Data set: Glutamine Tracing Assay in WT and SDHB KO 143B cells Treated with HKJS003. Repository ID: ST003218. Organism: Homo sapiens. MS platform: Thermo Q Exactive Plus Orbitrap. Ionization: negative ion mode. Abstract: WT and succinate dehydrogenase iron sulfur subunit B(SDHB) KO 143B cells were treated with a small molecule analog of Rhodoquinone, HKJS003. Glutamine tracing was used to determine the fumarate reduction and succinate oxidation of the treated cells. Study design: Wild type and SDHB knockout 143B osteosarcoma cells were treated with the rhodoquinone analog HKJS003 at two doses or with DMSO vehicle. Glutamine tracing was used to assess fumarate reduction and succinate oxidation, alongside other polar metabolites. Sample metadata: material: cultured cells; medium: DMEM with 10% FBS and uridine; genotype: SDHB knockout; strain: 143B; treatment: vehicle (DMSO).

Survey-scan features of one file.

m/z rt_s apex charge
117.068 394 1.7e6 1
91.029 394 8.6e5 -
172.957 397 1.1e6 -
76.969 397 7.7e5 -
91.029 405 8.5e5 -
89.023 407 4.4e6 -
146.965 407 5.9e5 -
83.024 408 1.8e6 1
106.040 409 1.3e7 -
114.055 409 3.3e6 1
132.056 409 3.0e6 -
119.072 409 1.6e6 -
91.029 409 1.4e6 -
120.069 409 1.3e6 -
202.048 409 1.2e6 1
122.035 409 1.1e6 -
136.051 409 9.5e5 -
93.008 409 5.4e5 -
399.097 410 5.7e5 1
180.066 411 2.5e7 1
354.032 411 1.4e6 1
212.023 411 7.6e5 -
383.123 411 3.9e6 1
265.044 412 1.0e6 1
131.083 418 5.1e5 -
136.051 420 5.8e5 -
106.040 431 6.6e6 -
89.023 431 3.5e6 -
157.123 434 2.3e6 -
323.079 438 6.5e5 1
367.105 439 1.4e6 -
197.807 440 3.4e6 -
195.810 440 2.4e6 -
199.804 440 1.8e6 -
92.927 440 1.1e6 -
162.838 440 1.0e6 -
135.029 441 6.5e6 1
179.055 441 1.4e6 1
134.894 441 8.5e5 -
215.032 443 2.1e7 1
167.020 444 9.5e6 1
78.918 444 6.3e5 -
319.007 444 8.5e5 1
208.934 446 3.7e6 -
283.030 446 2.0e6 1
165.837 446 1.9e6 -
163.839 446 1.9e6 -
80.916 446 7.6e5 -
361.008 446 7.6e5 1
282.034 446 4.8e5 -
162.842 447 1.6e6 -
210.931 447 1.5e6 -
164.839 447 1.4e6 -
164.038 447 7.4e5 -
167.833 447 6.4e5 -
166.835 447 6.2e5 -
245.043 448 6.8e6 1
157.036 448 3.2e6 1
330.919 448 7.8e5 1
136.051 448 5.0e5 -
288.909 448 5.0e5 -
286.912 449 1.2e6 -
89.023 450 5.0e6 -
312.909 450 8.6e5 1
289.070 450 7.7e5 1
92.927 451 3.1e6 -
94.924 451 2.2e6 -
418.113 452 5.7e5 -
217.048 453 8.8e6 1
285.046 453 2.2e6 1
181.071 453 2.1e6 1
232.925 453 1.2e6 -
258.921 453 6.8e5 -
284.049 453 5.8e5 -
132.885 454 1.4e6 -
198.954 454 1.2e6 -
96.969 456 7.5e6 -
246.057 456 5.7e5 1
165.040 459 9.0e5 1
130.888 463 3.5e6 1
128.891 463 2.9e6 1
290.089 463 5.0e5 1
128.034 464 4.1e6 -
134.048 464 1.4e6 -
160.841 464 1.1e6 -
280.104 464 8.2e5 1
112.984 464 6.8e5 -
172.957 464 5.1e5 -
361.008 465 5.4e5 1
96.969 466 1.0e7 -
98.966 466 4.0e6 -
319.007 466 1.6e6 1
283.030 466 1.5e6 1
215.032 467 1.1e8 1
308.099 467 3.2e6 1
275.054 467 1.4e6 1
117.018 467 5.3e5 -
87.007 467 5.3e5 -
89.023 469 8.2e6 -
131.035 470 6.4e5 -
113.023 472 9.3e5 -
176.009 473 7.1e5 -
115.039 473 7.0e5 -
135.970 473 6.8e5 -
143.107 473 5.6e5 1
284.268 473 6.5e5 -
347.075 473 6.2e5 1
242.052 474 8.2e5 -
118.050 476 3.1e7 1
74.023 476 1.6e6 -
259.091 476 1.0e6 1
306.101 476 8.8e5 1
547.170 476 5.3e5 1
298.115 477 9.5e6 1
195.050 477 3.5e6 1
91.029 477 6.6e5 -
375.154 477 6.2e5 1
367.105 481 9.4e6 1
89.023 481 6.4e6 -
366.109 481 2.4e6 -
130.050 481 9.6e5 -
119.034 481 5.7e5 -
154.061 483 8.2e6 1
89.036 483 1.5e6 -
78.958 483 1.1e6 -
130.061 483 6.2e5 -
242.080 483 4.5e6 1
171.006 484 1.7e7 1
318.096 484 9.7e6 1
256.096 484 4.4e6 1
197.021 484 3.5e6 1
302.101 484 3.3e6 1
179.055 484 2.2e6 -
292.073 484 1.9e6 -
71.013 484 1.0e6 -
226.048 484 9.2e5 1
131.035 484 6.8e5 -
294.070 484 6.2e5 1
428.109 484 6.0e5 1
136.051 484 4.9e5 -
88.039 486 5.1e6 1
113.023 486 1.9e6 1
328.117 486 7.9e5 -
106.040 487 1.0e7 -
107.035 487 4.5e6 -
109.040 487 2.2e6 1
145.051 487 2.0e6 -
89.036 487 1.5e6 -
131.035 487 1.1e6 -
161.045 487 9.6e5 -
122.035 487 8.9e5 -
130.040 487 8.8e5 -
163.062 487 7.7e5 -
120.056 487 7.7e5 -
159.067 487 7.2e5 -
126.002 487 6.5e5 -
105.045 487 6.2e5 -
85.028 487 5.7e5 -
147.067 487 5.3e5 -
332.136 489 6.0e6 1
118.040 489 9.5e5 -
134.035 489 8.7e5 -
409.176 490 2.4e6 1
314.126 490 1.7e6 1
231.098 490 6.7e5 1
381.110 490 1.3e6 1
94.979 491 4.0e6 -
152.077 491 6.6e5 -
101.023 493 1.1e6 -
152.078 494 1.5e6 -
439.141 494 1.1e6 1
223.083 494 8.3e5 -
218.067 494 6.4e5 -
224.081 494 5.7e5 -
465.137 494 5.4e5 1
79.956 496 1.8e6 -
127.050 496 8.5e5 -
271.004 496 7.8e5 -
152.132 496 5.9e5 -
124.006 497 9.0e7 1
145.061 497 1.1e7 1
132.045 497 1.1e6 -
125.006 497 6.7e5 -
168.042 497 5.8e5 -
80.964 497 5.8e5 -
152.072 498 3.0e8 1
134.061 498 1.9e7 -
151.069 498 1.4e7 -
151.075 498 4.0e6 -
662.103 498 3.4e6 1
540.055 498 3.3e6 1
107.078 498 1.3e6 -
327.135 498 1.3e6 -
133.058 498 9.6e5 -
249.022 498 9.0e5 -
150.065 498 8.7e5 -
116.050 498 8.6e5 -
305.153 498 8.3e5 -
174.054 500 1.1e6 -
133.045 500 7.9e5 -
134.048 501 1.8e7 1
106.040 501 1.8e7 1
145.051 501 4.1e6 -
132.056 501 3.9e6 -
109.040 501 3.8e6 -
83.024 501 3.1e6 -
131.035 501 2.8e6 -
122.035 501 2.0e6 -
148.051 501 1.9e6 -
91.029 501 1.9e6 -
175.062 501 1.8e6 -
157.051 501 1.7e6 -
171.067 501 1.6e6 -
130.040 501 1.4e6 -
159.067 501 1.4e6 -
118.040 501 1.4e6 -
120.056 501 1.3e6 -
121.051 501 1.3e6 -
121.040 501 1.2e6 -
186.078 501 1.2e6 -
105.045 501 1.1e6 -
82.028 501 1.0e6 -
123.055 501 8.5e5 -
110.035 501 8.0e5 -
162.066 501 7.9e5 -
124.051 501 7.6e5 -
187.062 501 7.4e5 -
189.077 501 7.3e5 -
95.024 501 7.2e5 -
149.046 501 7.0e5 -
125.035 501 6.9e5 -
133.039 501 6.6e5 -
137.035 501 6.5e5 -
152.082 501 6.4e5 -
82.040 501 6.4e5 -
81.044 501 6.4e5 -
99.019 501 6.4e5 -
87.039 501 6.3e5 -
184.062 501 5.9e5 -
152.046 501 5.7e5 -
152.087 501 5.1e5 -
173.082 501 5.0e5 -
89.023 503 3.5e6 -
130.086 503 2.6e6 1
152.079 503 1.6e6 -
144.066 503 8.1e5 -
299.070 503 7.6e5 1
231.062 504 3.0e6 1
133.051 504 2.3e6 -
96.969 504 1.3e6 -
148.079 504 9.8e5 -
170.045 504 7.4e5 -
466.124 504 6.5e5 1
93.033 504 5.2e5 -
193.073 506 3.3e7 1
188.056 506 2.7e7 1
194.070 506 2.5e7 1
189.053 506 9.4e6 1
191.066 506 5.7e6 -
192.063 506 4.3e6 1
192.069 506 1.7e6 -
176.059 506 7.2e5 -
149.076 506 7.0e5 -
104.034 511 7.7e5 -
74.023 511 5.6e5 -
261.073 511 1.3e6 1
94.979 513 4.0e6 -
146.045 513 1.7e6 -
91.029 513 7.8e5 -
102.055 513 5.2e5 -
136.050 513 5.2e5 -
106.068 514 9.7e5 -
74.023 515 2.2e6 -
151.055 515 6.6e5 -
308.083 516 7.3e5 -
311.094 517 2.9e7 -
307.074 517 7.0e6 -
309.087 517 4.8e6 1
107.065 517 2.5e6 -
105.065 517 6.0e5 -
306.077 518 4.4e7 1
104.034 518 3.9e6 -
148.045 518 2.3e6 -
313.087 518 1.7e6 -
132.041 518 1.1e6 -
106.062 518 9.8e5 -
272.089 518 6.6e5 -
312.090 519 1.9e7 1
310.084 520 2.9e6 -
129.031 521 2.1e6 -
78.958 521 6.4e5 -
107.035 523 4.8e6 -
130.050 523 2.7e6 -
131.044 523 2.6e6 -
145.051 523 2.0e6 -
91.029 523 1.1e6 -
122.035 523 1.1e6 -
131.035 523 1.0e6 -
136.050 523 7.5e5 -
163.062 523 7.2e5 -
157.051 523 7.1e5 -
107.024 523 6.3e5 -
162.066 523 5.3e5 -
124.051 523 5.1e5 -
147.042 524 2.4e7 1
149.055 524 2.2e7 -
150.052 524 1.6e7 -
106.068 524 1.1e7 -
128.034 524 6.7e6 1
150.058 524 5.4e6 -
74.023 524 4.6e6 -
102.055 524 3.6e6 -
129.031 524 3.3e6 1
89.023 524 2.9e6 -
105.065 524 2.3e6 -
103.058 524 6.1e5 -
105.059 524 5.1e5 -
151.062 525 1.1e8 1
152.059 525 8.4e7 -
174.040 525 4.8e7 1
146.045 525 3.5e7 1
178.053 525 1.6e7 1
133.051 525 1.4e7 1
175.037 525 1.2e7 1
179.050 525 1.0e7 1
107.065 525 8.4e6 -
214.048 525 8.0e6 1
177.050 525 3.4e6 -
103.052 525 2.3e6 -
178.048 525 2.2e6 -
132.041 525 2.0e6 -
114.018 525 8.3e5 -
104.062 525 6.8e5 -
132.048 525 6.5e5 -
131.044 527 2.9e6 1
96.968 528 1.1e7 -
88.039 528 1.8e6 1
136.036 528 8.9e5 -
334.129 528 7.6e5 -
95.960 528 6.7e5 -
335.126 528 5.2e5 1
106.040 530 9.4e6 -
116.071 530 1.7e6 1
135.039 530 1.3e6 -
89.036 530 1.1e6 -
136.050 530 7.3e5 -
174.088 531 2.7e6 1
115.075 531 5.8e5 -
228.064 532 4.9e6 -
131.081 532 2.9e6 1
122.984 532 1.6e6 -
92.046 532 1.4e6 -
134.030 532 1.1e6 -
218.035 532 7.6e5 -
280.036 533 1.0e6 -
182.058 534 1.3e7 1
244.059 534 8.2e6 1
78.958 534 8.1e6 -
168.042 534 5.6e6 1
91.049 534 2.0e6 -
152.011 534 1.2e6 -
115.003 534 6.2e5 1
160.061 534 6.2e5 -
96.968 535 1.6e7 -
136.043 535 1.5e7 -
132.029 535 1.5e7 1
137.040 535 1.2e7 -
133.026 535 1.0e7 -
135.039 535 3.2e6 -
135.033 535 2.6e6 -
136.037 535 2.4e6 -
89.036 535 1.3e6 -
300.049 535 5.9e5 -
119.016 535 5.5e5 -
80.964 535 5.5e5 -
157.122 537 2.5e6 -
129.091 537 6.3e5 -
171.006 540 1.1e6 -
152.046 542 3.4e6 -
112.039 542 5.7e5 -
175.024 542 4.9e5 -
136.050 542 4.8e5 -
426.023 543 8.4e5 1
115.039 544 7.1e5 -
80.964 545 4.8e5 -
117.018 547 1.8e6 1
147.029 547 1.4e6 1
150.039 547 8.2e5 -
121.032 548 3.1e6 -
210.028 548 2.3e6 1
119.025 548 5.5e5 -
606.075 550 8.6e7 1
302.534 550 5.4e6 2
402.995 551 9.8e5 1
157.122 552 2.5e6 -
112.050 555 6.9e5 -
628.057 555 6.5e5 1
168.990 557 2.3e6 1
202.072 557 1.5e6 1
338.989 557 1.5e6 1
